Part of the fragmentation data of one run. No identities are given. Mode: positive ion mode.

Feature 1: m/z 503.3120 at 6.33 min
131.088 <124>, 145.101 <212>, 145.110 <177>, 147.117 <281>, 159.121 <107>, 161.129 <154>, 175.148 <1000>, 177.164 <154>, 187.148 <521>, 201.125 <143>, 205.157 <946>, 206.161 <119>, 223.169 <467>, 227.184 <124>, 229.125 <152>, 247.134 <202>, 265.144 <515>, 295.203 <137>, 389.257 <221>, 389.808 <138>, 427.269 <108>, 428.290 <226>, 441.304 <259>, 467.317 <188>, 485.325 <115>, 486.301 <115>, 486.341 <119>, 487.284 <110>

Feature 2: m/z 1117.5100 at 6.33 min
383.214 <455>, 440.324 <455>, 469.288 <546>, 505.247 <568>, 506.046 <546>, 608.328 <455>, 610.275 <568>, 678.146 <455>, 712.198 <546>, 759.121 <1000>, 774.354 <727>, 791.065 <500>, 840.337 <568>, 861.292 <523>, 864.400 <523>, 874.449 <591>, 885.325 <455>, 944.418 <954>, 1027.103 <750>, 1057.447 <477>, 1078.781 <523>, 1096.256 <568>, 1099.547 <477>, 1104.505 <500>, 1108.419 <954>, 1108.516 <546>, 1109.977 <523>, 1112.161 <750>

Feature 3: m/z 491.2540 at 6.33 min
83.084 <57>, 127.114 <51>, 159.115 <82>, 160.123 <64>, 165.115 <67>, 176.108 <60>, 196.165 <54>, 205.087 <51>, 205.162 <56>, 207.139 <63>, 229.078 <48>, 261.114 <54>, 267.078 <127>, 282.160 <48>, 296.986 <61>, 327.135 <73>, 335.193 <148>, 341.165 <67>, 377.203 <57>, 405.217 <54>, 406.133 <53>, 415.225 <66>, 419.270 <51>, 445.225 <53>, 453.358 <58>, 473.254 <69>, 474.288 <63>, 491.259 <1000>

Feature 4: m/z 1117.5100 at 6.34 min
546.291 <245>, 554.173 <480>, 644.406 <245>, 660.366 <196>, 664.011 <226>, 724.164 <245>, 733.380 <628>, 745.227 <196>, 752.197 <255>, 779.362 <255>, 786.384 <255>, 794.235 <235>, 810.345 <520>, 812.396 <245>, 823.433 <196>, 826.854 <1000>, 837.231 <363>, 890.388 <235>, 902.029 <382>, 916.999 <216>, 951.473 <255>, 1039.560 <392>, 1053.150 <314>, 1082.261 <206>, 1091.687 <304>, 1099.893 <265>, 1100.960 <392>, 1101.295 <305>

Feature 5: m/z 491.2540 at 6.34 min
112.115 <392>, 114.057 <494>, 137.101 <544>, 139.033 <506>, 189.056 <810>, 195.125 <759>, 245.038 <759>, 263.125 <608>, 265.103 <683>, 286.119 <418>, 287.099 <861>, 289.944 <519>, 295.119 <1000>, 301.175 <481>, 308.283 <481>, 335.274 <405>, 352.999 <468>, 367.934 <443>, 370.000 <380>, 373.092 <595>, 415.249 <532>, 419.276 <481>, 419.947 <392>, 428.278 <519>, 431.265 <678>, 433.282 <494>, 437.318 <506>, 473.192 <380>

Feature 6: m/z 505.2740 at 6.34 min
85.067 <203>, 113.061 <609>, 135.115 <294>, 161.098 <372>, 239.141 <236>, 247.145 <402>, 247.152 <164>, 265.151 <182>, 265.164 <192>, 267.209 <153>, 277.197 <814>, 283.174 <161>, 295.205 <604>, 295.216 <183>, 296.206 <159>, 313.212 <282>, 377.257 <241>, 379.038 <172>, 389.249 <787>, 390.257 <197>, 407.263 <722>, 411.230 <208>, 429.243 <174>, 451.272 <353>, 469.280 <493>, 487.284 <1000>, 487.313 <198>, 505.281 <603>

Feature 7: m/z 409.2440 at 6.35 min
95.049 <64>, 95.085 <60>, 109.067 <48>, 119.092 <48>, 138.103 <51>, 141.071 <76>, 157.101 <1000>, 161.090 <42>, 173.133 <54>, 175.116 <57>, 193.109 <45>, 217.167 <45>, 249.156 <105>, 249.167 <485>, 258.067 <73>, 267.179 <106>, 296.214 <42>, 336.244 <44>, 350.102 <80>, 352.170 <57>, 367.155 <54>, 368.227 <52>, 369.209 <51>, 369.257 <50>, 391.248 <95>, 391.267 <57>, 392.262 <61>, 409.244 <219>

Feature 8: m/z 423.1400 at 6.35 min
67.053 <125>, 121.103 <99>, 161.106 <123>, 173.046 <1000>, 174.052 <134>, 179.043 <97>, 185.142 <97>, 211.153 <79>, 216.159 <148>, 222.045 <99>, 235.096 <79>, 245.117 <116>, 245.130 <88>, 260.121 <134>, 261.106 <143>, 269.158 <125>, 293.034 <76>, 318.148 <95>, 337.036 <88>, 365.197 <90>, 365.231 <118>, 378.247 <120>, 381.176 <185>, 387.222 <88>, 394.159 <93>, 405.195 <154>, 405.208 <149>, 408.035 <79>

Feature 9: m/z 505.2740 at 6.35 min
113.061 <770>, 119.087 <216>, 135.113 <173>, 135.123 <194>, 147.121 <305>, 155.085 <206>, 161.096 <285>, 207.122 <182>, 247.149 <299>, 249.164 <169>, 265.163 <589>, 277.195 <461>, 283.166 <214>, 283.175 <183>, 295.207 <799>, 296.209 <360>, 313.205 <198>, 313.222 <198>, 371.235 <203>, 389.244 <295>, 407.256 <604>, 429.247 <514>, 430.258 <181>, 443.353 <208>, 451.267 <240>, 469.285 <356>, 487.292 <1000>, 488.288 <323>

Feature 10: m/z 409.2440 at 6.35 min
91.049 <161>, 95.083 <194>, 123.121 <357>, 130.078 <157>, 145.106 <181>, 157.099 <1000>, 162.143 <315>, 179.111 <199>, 210.147 <185>, 211.157 <190>, 226.162 <162>, 249.165 <284>, 254.095 <259>, 268.091 <282>, 269.202 <199>, 281.235 <162>, 305.202 <292>, 310.172 <194>, 310.185 <176>, 366.228 <176>, 368.102 <232>, 369.151 <208>, 369.168 <185>, 378.289 <181>, 391.245 <250>, 391.273 <278>, 398.145 <194>, 409.247 <984>

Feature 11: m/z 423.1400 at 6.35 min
57.071 <61>, 95.093 <99>, 99.048 <67>, 107.088 <80>, 135.130 <84>, 137.064 <95>, 147.079 <63>, 148.052 <61>, 173.046 <1000>, 174.055 <203>, 184.085 <69>, 207.083 <73>, 224.149 <65>, 225.163 <71>, 228.147 <69>, 235.136 <61>, 245.117 <556>, 246.118 <121>, 309.249 <119>, 325.819 <151>, 353.299 <65>, 377.223 <65>, 379.195 <268>, 383.181 <73>, 405.316 <87>, 406.245 <67>, 406.263 <101>, 414.228 <73>

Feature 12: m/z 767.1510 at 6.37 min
395.073 <1000>, 396.076 <116>, 396.089 <45>, 767.147 <103>

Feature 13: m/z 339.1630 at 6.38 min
83.050 <342>, 97.111 <487>, 105.075 <487>, 117.035 <316>, 133.095 <316>, 137.062 <513>, 143.083 <382>, 156.134 <329>, 161.089 <329>, 181.085 <342>, 193.112 <395>, 200.119 <434>, 204.141 <421>, 205.086 <355>, 209.136 <566>, 211.021 <763>, 224.053 <382>, 229.173 <382>, 233.067 <329>, 236.123 <421>, 251.190 <592>, 252.138 <1000>, 257.259 <434>, 263.073 <368>, 277.220 <697>, 294.224 <342>, 295.187 <487>, 322.224 <342>

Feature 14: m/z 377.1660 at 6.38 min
92.052 <429>, 112.990 <357>, 123.087 <536>, 137.095 <347>, 157.100 <393>, 161.059 <440>, 163.158 <500>, 165.107 <560>, 169.102 <440>, 185.990 <357>, 195.034 <500>, 213.137 <369>, 213.162 <464>, 217.126 <1000>, 225.095 <393>, 229.123 <464>, 234.160 <631>, 247.159 <464>, 251.154 <476>, 255.070 <357>, 273.229 <429>, 275.158 <512>, 292.097 <571>, 319.192 <917>, 331.201 <643>, 335.275 <381>, 337.099 <464>, 359.203 <453>

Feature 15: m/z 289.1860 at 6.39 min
81.071 <159>, 91.055 <103>, 94.083 <111>, 105.074 <242>, 107.084 <126>, 115.054 <118>, 117.068 <121>, 119.081 <168>, 119.087 <163>, 119.093 <124>, 121.066 <226>, 121.107 <229>, 131.088 <182>, 133.102 <360>, 133.107 <106>, 134.112 <112>, 135.115 <108>, 145.102 <1000>, 159.075 <126>, 161.129 <224>, 171.117 <111>, 173.057 <108>, 185.071 <132>, 188.107 <124>, 215.180 <400>, 219.148 <140>, 271.224 <211>, 272.244 <170>

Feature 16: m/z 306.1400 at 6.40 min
79.057 <36>, 105.038 <79>, 120.046 <131>, 133.031 <149>, 133.106 <28>, 134.107 <41>, 148.041 <1000>, 149.032 <62>, 149.040 <38>, 149.051 <58>, 149.104 <28>, 164.163 <45>, 166.048 <31>, 193.116 <61>, 205.108 <43>, 206.124 <31>, 207.126 <63>, 215.016 <29>, 219.120 <43>, 230.119 <412>, 230.158 <50>, 231.122 <55>, 245.093 <30>, 247.125 <64>, 249.202 <50>, 259.989 <32>, 265.151 <33>, 288.175 <122>

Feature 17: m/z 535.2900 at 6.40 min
95.051 <825>, 114.097 <463>, 124.091 <1000>, 131.052 <375>, 133.104 <337>, 227.135 <750>, 249.086 <700>, 332.145 <512>, 346.650 <325>, 371.006 <400>, 373.225 <463>, 392.196 <325>, 401.229 <425>, 406.232 <588>, 413.311 <387>, 430.694 <413>, 436.452 <525>, 437.226 <387>, 461.217 <413>, 477.278 <863>, 477.311 <375>, 494.129 <337>, 495.097 <350>, 495.156 <463>, 517.288 <400>, 517.317 <463>, 518.314 <375>, 519.212 <588>

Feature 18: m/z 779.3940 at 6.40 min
145.056 <426>, 162.062 <344>, 243.182 <443>, 249.120 <377>, 272.166 <1000>, 322.816 <558>, 324.084 <754>, 325.128 <459>, 441.275 <476>, 445.127 <344>, 472.174 <672>, 481.152 <344>, 597.237 <393>, 609.437 <476>, 617.195 <492>, 645.332 <852>, 660.295 <344>, 668.299 <541>, 680.333 <459>, 690.170 <361>, 691.235 <377>, 734.192 <738>, 736.335 <426>, 752.761 <492>, 757.746 <852>, 761.510 <377>, 762.363 <476>, 770.020 <410>

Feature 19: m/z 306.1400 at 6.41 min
93.069 <108>, 95.053 <52>, 103.025 <53>, 109.107 <71>, 119.085 <56>, 120.045 <109>, 133.029 <82>, 133.036 <77>, 138.032 <75>, 145.109 <67>, 148.040 <1000>, 148.048 <430>, 149.045 <74>, 166.049 <85>, 166.056 <67>, 166.063 <58>, 167.057 <53>, 173.080 <53>, 219.122 <76>, 225.086 <71>, 230.120 <417>, 233.139 <64>, 241.175 <73>, 248.115 <70>, 259.112 <99>, 261.163 <59>, 288.169 <59>, 288.182 <98>

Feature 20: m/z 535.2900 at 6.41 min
93.048 <442>, 93.076 <779>, 120.073 <338>, 144.082 <1000>, 171.121 <506>, 177.118 <506>, 213.111 <351>, 227.131 <377>, 247.177 <532>, 274.196 <468>, 295.161 <403>, 323.163 <377>, 353.221 <372>, 359.124 <519>, 367.222 <338>, 401.223 <561>, 401.233 <354>, 419.185 <377>, 421.141 <545>, 434.110 <429>, 444.837 <403>, 449.143 <377>, 477.207 <494>, 490.340 <351>, 490.792 <676>, 495.275 <702>, 506.863 <429>, 517.239 <532>

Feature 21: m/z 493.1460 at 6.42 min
95.049 <62>, 130.069 <71>, 139.115 <46>, 143.112 <73>, 173.043 <138>, 173.051 <115>, 207.060 <121>, 207.069 <150>, 207.085 <46>, 229.062 <82>, 229.068 <186>, 245.127 <48>, 265.108 <1000>, 266.112 <262>, 269.107 <39>, 286.130 <40>, 297.153 <40>, 308.162 <51>, 310.176 <41>, 394.177 <51>, 409.152 <47>, 411.158 <47>, 423.170 <68>, 423.189 <41>, 435.128 <68>, 453.266 <148>, 475.231 <43>, 475.274 <39>

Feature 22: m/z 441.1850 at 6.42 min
107.055 <389>, 123.116 <549>, 131.090 <778>, 145.105 <431>, 159.125 <541>, 161.057 <355>, 162.142 <389>, 175.088 <482>, 185.107 <389>, 189.057 <355>, 225.176 <372>, 240.190 <346>, 241.115 <516>, 267.182 <465>, 268.129 <355>, 268.153 <346>, 281.150 <431>, 313.121 <499>, 315.219 <735>, 321.236 <685>, 335.242 <456>, 356.184 <389>, 405.253 <423>, 405.319 <701>, 423.114 <981>, 423.248 <372>, 438.308 <549>, 441.189 <1000>

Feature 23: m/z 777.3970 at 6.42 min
165.093 <7>, 207.063 <9>, 228.155 <9>, 238.058 <9>, 250.190 <7>, 330.258 <7>, 352.200 <12>, 381.275 <11>, 383.150 <7>, 402.190 <7>, 420.074 <7>, 471.348 <9>, 511.803 <11>, 534.402 <14>, 577.192 <8>, 596.053 <8>, 607.197 <11>, 630.460 <7>, 636.865 <9>, 672.268 <7>, 692.530 <8>, 701.284 <9>, 715.256 <9>, 732.133 <8>, 743.179 <9>, 755.934 <8>, 770.489 <8>, 777.405 <1000>

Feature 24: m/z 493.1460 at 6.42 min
114.089 <81>, 149.031 <73>, 173.043 <415>, 207.056 <144>, 207.070 <75>, 222.150 <111>, 228.155 <81>, 229.046 <148>, 229.063 <123>, 229.073 <138>, 230.069 <79>, 230.081 <90>, 232.157 <98>, 246.165 <79>, 265.109 <1000>, 271.053 <113>, 277.161 <100>, 315.206 <77>, 327.138 <94>, 332.149 <92>, 336.196 <81>, 406.319 <75>, 423.170 <244>, 423.185 <98>, 435.120 <106>, 436.136 <92>, 452.125 <102>, 464.002 <79>

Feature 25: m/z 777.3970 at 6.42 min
132.073 <13>, 161.134 <14>, 191.069 <13>, 211.114 <19>, 327.190 <18>, 355.101 <17>, 358.073 <13>, 403.250 <18>, 423.182 <22>, 429.140 <13>, 497.670 <14>, 505.273 <14>, 517.254 <14>, 549.128 <16>, 562.005 <18>, 584.962 <14>, 588.216 <22>, 590.351 <16>, 593.334 <14>, 624.229 <14>, 631.329 <18>, 653.940 <26>, 657.305 <21>, 696.877 <14>, 718.023 <20>, 768.852 <27>, 769.228 <15>, 777.406 <1000>

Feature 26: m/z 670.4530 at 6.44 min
148.062 <325>, 152.064 <242>, 201.167 <225>, 207.142 <250>, 246.159 <250>, 247.161 <217>, 252.781 <233>, 293.205 <233>, 310.139 <250>, 318.108 <358>, 329.147 <225>, 394.121 <308>, 401.215 <217>, 409.224 <233>, 412.878 <342>, 445.241 <242>, 505.167 <633>, 536.289 <558>, 578.338 <308>, 603.415 <225>, 631.347 <1000>, 635.235 <217>, 635.313 <292>, 635.366 <317>, 640.099 <233>, 648.354 <225>, 648.850 <250>, 654.408 <233>

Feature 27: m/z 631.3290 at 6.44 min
134.060 <523>, 139.118 <686>, 157.128 <653>, 183.136 <773>, 236.072 <359>, 245.173 <283>, 283.099 <338>, 295.942 <414>, 317.132 <283>, 331.202 <327>, 333.235 <566>, 387.142 <631>, 412.851 <555>, 418.870 <392>, 447.154 <359>, 451.096 <359>, 456.230 <697>, 469.116 <305>, 496.144 <468>, 515.234 <1000>, 532.238 <392>, 550.647 <512>, 561.694 <305>, 587.290 <414>, 590.225 <773>, 590.312 <621>, 595.923 <457>, 596.348 <338>

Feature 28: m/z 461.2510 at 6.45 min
116.883 <101>, 139.119 <110>, 159.093 <98>, 169.105 <110>, 173.143 <136>, 205.084 <124>, 229.102 <124>, 283.172 <764>, 287.161 <104>, 297.188 <133>, 301.185 <212>, 311.220 <197>, 316.150 <107>, 331.202 <142>, 343.090 <107>, 344.156 <159>, 345.186 <228>, 371.231 <171>, 389.249 <101>, 397.112 <116>, 403.229 <185>, 407.254 <142>, 421.212 <130>, 425.264 <127>, 425.313 <107>, 444.129 <113>, 444.344 <237>, 461.250 <1000>

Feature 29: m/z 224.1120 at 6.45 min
91.058 <58>, 93.068 <126>, 93.973 <61>, 93.979 <77>, 97.969 <193>, 97.975 <187>, 98.966 <58>, 101.946 <67>, 101.953 <85>, 121.110 <69>, 141.072 <91>, 142.911 <61>, 179.082 <193>, 180.050 <61>, 181.087 <125>, 181.093 <155>, 182.100 <95>, 182.109 <61>, 194.097 <72>, 195.100 <102>, 195.117 <92>, 196.104 <62>, 196.121 <76>, 208.089 <115>, 208.111 <1000>, 209.115 <540>, 209.128 <336>, 210.122 <222>

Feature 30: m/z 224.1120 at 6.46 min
78.043 <81>, 81.070 <128>, 96.937 <117>, 96.941 <140>, 97.971 <673>, 101.953 <221>, 105.068 <165>, 105.073 <218>, 105.080 <86>, 119.087 <71>, 129.069 <164>, 138.973 <71>, 140.054 <91>, 141.065 <179>, 168.094 <83>, 178.082 <69>, 181.094 <619>, 182.098 <243>, 192.068 <86>, 195.096 <103>, 195.105 <166>, 195.124 <115>, 196.116 <103>, 208.108 <437>, 208.119 <330>, 209.085 <91>, 209.121 <1000>, 209.133 <196>

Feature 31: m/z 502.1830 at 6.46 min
135.122 <41>, 223.173 <22>, 350.166 <38>, 350.181 <26>, 351.168 <21>, 403.213 <20>, 440.207 <91>, 484.195 <1000>, 485.204 <273>

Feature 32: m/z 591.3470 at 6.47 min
105.044 <251>, 111.080 <389>, 149.096 <291>, 175.148 <552>, 187.150 <562>, 191.187 <444>, 205.152 <230>, 205.160 <861>, 207.169 <229>, 213.127 <951>, 223.169 <769>, 227.138 <389>, 231.140 <512>, 237.160 <444>, 246.152 <232>, 249.195 <488>, 280.087 <310>, 298.221 <276>, 393.281 <285>, 403.313 <217>, 421.317 <256>, 423.328 <350>, 451.322 <680>, 452.308 <301>, 469.337 <818>, 475.307 <325>, 520.911 <399>, 591.340 <1000>

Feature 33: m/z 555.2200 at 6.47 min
104.116 <667>, 105.038 <474>, 119.083 <427>, 159.123 <530>, 183.122 <410>, 187.148 <880>, 189.160 <385>, 189.171 <564>, 207.180 <367>, 213.110 <453>, 213.127 <1000>, 240.148 <436>, 265.158 <487>, 300.045 <350>, 351.159 <556>, 361.290 <530>, 366.680 <436>, 367.141 <803>, 381.153 <795>, 391.310 <504>, 395.168 <625>, 395.188 <462>, 396.178 <725>, 409.174 <872>, 409.191 <676>, 415.298 <367>, 455.238 <983>, 481.317 <393>

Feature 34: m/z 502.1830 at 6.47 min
138.132 <31>, 149.065 <21>, 239.196 <25>, 275.196 <22>, 317.180 <22>, 326.076 <26>, 339.181 <21>, 350.166 <64>, 350.175 <185>, 350.203 <33>, 395.167 <29>, 396.192 <57>, 403.097 <33>, 403.112 <40>, 412.179 <21>, 420.949 <22>, 439.339 <32>, 440.159 <32>, 440.209 <123>, 457.268 <26>, 466.308 <22>, 484.195 <1000>, 485.197 <245>, 485.249 <42>

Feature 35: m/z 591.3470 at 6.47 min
135.122 <161>, 170.109 <161>, 173.132 <161>, 175.145 <305>, 182.132 <154>, 185.132 <175>, 185.141 <127>, 187.148 <245>, 195.123 <169>, 201.165 <169>, 205.161 <1000>, 213.134 <404>, 215.149 <182>, 223.171 <427>, 227.188 <127>, 231.143 <195>, 237.187 <123>, 411.289 <292>, 415.312 <133>, 433.309 <173>, 434.327 <125>, 441.338 <156>, 451.301 <239>, 451.326 <990>, 452.325 <163>, 452.340 <215>, 469.328 <662>, 552.241 <302>

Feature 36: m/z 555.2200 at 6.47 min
109.101 <316>, 135.117 <396>, 143.089 <244>, 147.119 <305>, 149.129 <234>, 163.149 <213>, 169.099 <406>, 173.133 <249>, 203.184 <269>, 209.143 <264>, 213.131 <593>, 239.144 <234>, 253.158 <320>, 263.173 <213>, 266.173 <386>, 277.136 <371>, 279.183 <342>, 305.189 <218>, 351.163 <442>, 375.277 <1000>, 387.292 <213>, 389.156 <360>, 405.326 <213>, 409.186 <294>, 433.308 <849>, 434.317 <386>, 532.276 <294>, 537.295 <234>

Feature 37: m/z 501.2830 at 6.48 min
133.107 <153>, 147.116 <79>, 161.132 <77>, 181.122 <86>, 185.141 <113>, 201.126 <151>, 204.101 <93>, 205.131 <182>, 215.148 <69>, 261.159 <97>, 350.166 <92>, 359.234 <72>, 382.164 <108>, 395.149 <73>, 421.268 <67>, 435.304 <96>, 437.312 <96>, 441.299 <73>, 443.333 <73>, 454.306 <72>, 465.301 <507>, 466.311 <110>, 483.312 <438>, 484.193 <1000>, 484.215 <165>, 484.305 <169>, 484.332 <109>, 485.202 <89>

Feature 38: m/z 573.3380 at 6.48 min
109.063 <146>, 119.083 <151>, 119.091 <140>, 145.103 <254>, 147.116 <173>, 149.138 <279>, 163.150 <737>, 163.159 <130>, 175.151 <167>, 185.130 <350>, 189.166 <157>, 203.145 <205>, 205.160 <631>, 207.175 <188>, 213.127 <459>, 221.193 <253>, 351.167 <425>, 405.321 <202>, 415.314 <247>, 423.336 <278>, 433.311 <494>, 434.314 <286>, 451.325 <550>, 471.733 <174>, 552.249 <156>, 552.741 <1000>, 553.241 <387>, 555.374 <159>

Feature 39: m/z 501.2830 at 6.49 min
121.070 <100>, 173.136 <166>, 185.133 <193>, 191.143 <110>, 197.133 <113>, 201.177 <100>, 203.142 <169>, 207.127 <159>, 215.140 <95>, 231.141 <103>, 247.125 <117>, 350.239 <105>, 389.245 <114>, 395.298 <107>, 401.279 <178>, 425.271 <153>, 430.279 <97>, 437.310 <143>, 441.300 <131>, 454.307 <101>, 465.223 <104>, 465.300 <345>, 465.320 <251>, 466.293 <104>, 483.297 <259>, 483.315 <1000>, 484.191 <577>, 484.317 <492>

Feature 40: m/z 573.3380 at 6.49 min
105.034 <296>, 119.086 <557>, 133.102 <445>, 135.117 <325>, 149.133 <556>, 157.102 <352>, 159.118 <306>, 163.154 <505>, 171.115 <358>, 175.150 <429>, 177.165 <327>, 185.130 <493>, 203.145 <567>, 203.181 <430>, 205.160 <836>, 207.174 <389>, 213.125 <328>, 213.134 <553>, 221.192 <400>, 227.147 <285>, 351.160 <835>, 433.315 <833>, 451.322 <999>, 452.327 <311>, 552.244 <359>, 552.738 <1000>, 552.762 <636>, 553.249 <818>

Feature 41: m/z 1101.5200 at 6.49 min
903.353 <1000>

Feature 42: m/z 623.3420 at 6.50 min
120.043 <115>, 120.051 <104>, 133.108 <65>, 138.057 <58>, 175.146 <82>, 185.141 <74>, 219.138 <96>, 219.174 <61>, 247.170 <268>, 407.252 <81>, 417.292 <61>, 425.264 <59>, 437.311 <60>, 443.276 <71>, 453.300 <192>, 454.306 <66>, 455.320 <274>, 465.302 <181>, 465.318 <141>, 469.338 <230>, 483.302 <388>, 483.316 <1000>, 484.314 <358>, 487.351 <79>, 501.313 <383>, 501.332 <296>, 502.330 <150>, 605.354 <203>

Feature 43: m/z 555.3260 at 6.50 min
105.073 <208>, 135.123 <222>, 147.125 <233>, 169.102 <817>, 171.111 <299>, 183.122 <279>, 185.134 <341>, 187.145 <244>, 187.158 <206>, 189.161 <215>, 202.172 <216>, 213.129 <791>, 225.172 <213>, 229.126 <203>, 239.146 <216>, 253.158 <929>, 259.216 <232>, 279.167 <273>, 279.177 <267>, 349.257 <277>, 351.162 <1000>, 387.324 <207>, 388.316 <261>, 415.303 <545>, 416.310 <255>, 433.295 <255>, 433.314 <999>, 434.317 <469>

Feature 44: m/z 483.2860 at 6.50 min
138.031 <558>, 145.102 <469>, 159.115 <461>, 161.135 <638>, 175.111 <574>, 195.108 <412>, 195.129 <590>, 201.126 <663>, 203.148 <768>, 213.923 <412>, 229.124 <917>, 250.044 <388>, 283.172 <614>, 293.191 <396>, 313.179 <485>, 374.255 <453>, 389.295 <388>, 417.294 <808>, 422.239 <873>, 425.320 <372>, 447.298 <631>, 453.302 <1000>, 453.316 <883>, 455.312 <380>, 456.318 <396>, 465.301 <945>, 465.321 <509>, 466.227 <380>

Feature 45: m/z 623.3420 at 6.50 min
109.105 <71>, 119.089 <105>, 120.048 <304>, 138.057 <200>, 153.091 <58>, 187.145 <67>, 187.154 <58>, 193.106 <67>, 205.161 <66>, 219.139 <189>, 229.167 <80>, 235.172 <66>, 247.169 <228>, 387.271 <60>, 389.259 <74>, 453.304 <144>, 455.313 <126>, 465.301 <226>, 465.322 <60>, 466.307 <58>, 483.313 <1000>, 484.312 <263>, 501.323 <255>, 501.349 <127>, 587.335 <70>, 605.339 <126>, 605.361 <187>, 606.374 <76>

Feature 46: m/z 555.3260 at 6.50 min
107.094 <289>, 157.103 <398>, 169.099 <435>, 183.117 <1000>, 185.137 <435>, 189.168 <423>, 213.132 <707>, 215.141 <410>, 239.158 <294>, 240.153 <406>, 251.176 <264>, 263.184 <360>, 265.154 <251>, 265.169 <343>, 277.147 <239>, 277.171 <431>, 279.180 <928>, 351.161 <603>, 405.313 <247>, 409.180 <268>, 415.297 <340>, 416.300 <322>, 429.765 <251>, 433.309 <812>, 447.276 <251>, 497.164 <239>, 539.280 <331>, 555.331 <328>

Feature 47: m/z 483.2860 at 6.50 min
98.098 <439>, 105.069 <572>, 121.099 <395>, 121.107 <535>, 161.098 <526>, 171.114 <377>, 173.128 <360>, 175.119 <588>, 177.136 <371>, 183.123 <456>, 189.130 <368>, 199.158 <491>, 207.118 <465>, 229.119 <561>, 240.191 <351>, 249.171 <675>, 281.155 <395>, 283.167 <368>, 287.230 <351>, 293.180 <377>, 391.266 <368>, 394.256 <860>, 411.264 <360>, 424.307 <491>, 429.290 <404>, 435.296 <1000>, 437.354 <544>, 447.296 <693>

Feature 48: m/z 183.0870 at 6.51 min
56.942 <49>, 56.947 <53>, 79.060 <141>, 91.053 <96>, 91.060 <62>, 100.951 <55>, 115.058 <275>, 127.053 <123>, 128.058 <51>, 128.065 <97>, 129.070 <79>, 141.066 <90>, 141.073 <416>, 142.074 <129>, 142.083 <99>, 152.062 <127>, 153.068 <1000>, 153.149 <70>, 154.068 <77>, 154.078 <99>, 155.082 <226>, 155.090 <484>, 156.089 <144>, 165.072 <135>, 167.083 <249>, 168.088 <125>, 168.097 <303>, 169.101 <69>

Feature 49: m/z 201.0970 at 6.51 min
67.062 <216>, 77.041 <261>, 91.054 <896>, 95.082 <307>, 103.059 <317>, 105.033 <813>, 105.072 <904>, 115.054 <798>, 117.068 <614>, 119.085 <293>, 127.053 <206>, 128.064 <667>, 130.075 <601>, 131.087 <770>, 131.096 <307>, 135.104 <252>, 142.075 <433>, 143.088 <1000>, 145.102 <651>, 153.072 <454>, 158.071 <296>, 158.078 <286>, 159.099 <220>, 165.076 <271>, 167.084 <225>, 172.082 <334>, 172.091 <307>, 186.108 <408>

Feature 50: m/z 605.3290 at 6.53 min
105.032 <257>, 119.090 <170>, 121.100 <274>, 135.117 <173>, 145.100 <174>, 145.107 <177>, 149.135 <443>, 159.119 <195>, 161.130 <198>, 175.120 <217>, 187.148 <385>, 191.143 <321>, 201.167 <198>, 205.155 <329>, 219.134 <215>, 219.141 <435>, 229.158 <368>, 230.183 <175>, 247.171 <1000>, 247.184 <211>, 248.178 <203>, 280.107 <203>, 417.278 <205>, 447.299 <285>, 483.305 <198>, 587.335 <267>, 588.335 <180>, 596.835 <198>

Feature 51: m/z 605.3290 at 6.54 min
95.084 <97>, 105.035 <110>, 111.078 <129>, 135.087 <102>, 135.119 <306>, 138.071 <117>, 147.117 <234>, 149.137 <307>, 153.093 <134>, 163.086 <165>, 163.110 <99>, 171.132 <100>, 173.131 <115>, 177.100 <112>, 183.133 <112>, 187.115 <109>, 187.149 <226>, 191.145 <126>, 201.159 <102>, 205.158 <100>, 219.140 <757>, 229.157 <194>, 229.170 <160>, 230.164 <129>, 247.170 <1000>, 447.284 <103>, 447.294 <208>, 465.295 <151>

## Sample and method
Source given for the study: cover crops
Preparation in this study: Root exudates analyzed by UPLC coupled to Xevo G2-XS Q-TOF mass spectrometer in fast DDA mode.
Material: root exudate
Dataset: CoverCrop RootExudates LCMS/MS DDA
